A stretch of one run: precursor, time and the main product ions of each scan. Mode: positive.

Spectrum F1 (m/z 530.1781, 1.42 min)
205.0965 100
188.0693 99
206.0995 12
189.0717 10
146.0559 10
159.0883 5

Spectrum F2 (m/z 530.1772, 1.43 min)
205.0965 100
188.0683 78
206.0991 13
146.0584 9
189.0736 6
144.0779 4

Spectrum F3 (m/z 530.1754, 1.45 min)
205.0965 100
188.0684 91
206.0989 18
189.0742 15
147.0612 5
190.0728 5
146.0573 5

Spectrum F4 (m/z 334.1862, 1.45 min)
334.1862 100
149.0558 29
155.0682 7
150.0613 7
287.9848 5
305.9911 5
239.0875 3
144.0856 3
137.0557 3
157.0516 3
257.1045 3
289.1740 3
302.0512 3
138.0610 2
206.0086 2
198.0440 2
230.0990 2
207.0306 2
144.0063 2
208.0429 2
196.0257 2
205.0970 2
132.0418 2
149.0302 1
245.1493 1
332.1656 1

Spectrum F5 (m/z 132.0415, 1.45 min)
132.0406 100
86.0106 3
113.9625 2
104.0555 2

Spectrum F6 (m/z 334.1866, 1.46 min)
334.1860 100
149.0574 78
155.0699 20
150.0603 16
105.0300 10
305.9954 7
311.0049 7
287.9860 7
257.1012 6
174.0883 5
213.0742 5
325.0082 5
106.0342 5
113.0543 5
228.0842 5
332.1124 4
216.0642 4
329.0115 4
224.0285 4
263.9927 4
141.0211 3
269.9918 3
252.9692 3
272.0584 3
324.0014 3
214.0428 3
85.0182 3
235.9700 3

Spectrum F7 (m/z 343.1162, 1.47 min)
132.0420 100
150.0522 60
133.0455 11
151.0541 4
141.0188 4

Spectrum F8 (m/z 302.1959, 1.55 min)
302.1977 100
103.0356 10
123.0764 8
243.0848 8
85.0241 8
101.0520 5
197.0822 5
144.0956 5
261.0662 4
272.0858 4
203.0692 4
258.9897 4
286.1786 4
262.9993 4
96.0826 4
214.9486 3

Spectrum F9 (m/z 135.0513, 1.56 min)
135.0550 100
124.0358 51

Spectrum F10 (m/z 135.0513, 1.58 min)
135.0537 100
106.0262 14
124.0391 12

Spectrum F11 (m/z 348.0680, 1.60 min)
348.0693 100
172.0341 97
173.0354 8
217.0346 7
190.0508 7
311.0639 6
107.0471 6
171.0721 6
287.0572 6
199.0361 6
191.0681 6
291.0080 6
267.1755 5
196.9351 5
159.0275 5
239.1309 5
125.0692 4
156.0778 4
273.0252 4

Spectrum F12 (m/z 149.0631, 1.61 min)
132.0417 100
105.0285 95
130.0027 41

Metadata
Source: Homo sapiens
MS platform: maXis
Study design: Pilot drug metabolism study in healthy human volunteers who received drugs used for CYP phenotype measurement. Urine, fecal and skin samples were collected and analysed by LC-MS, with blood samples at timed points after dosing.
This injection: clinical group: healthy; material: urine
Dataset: DrugMetabolism
Tags: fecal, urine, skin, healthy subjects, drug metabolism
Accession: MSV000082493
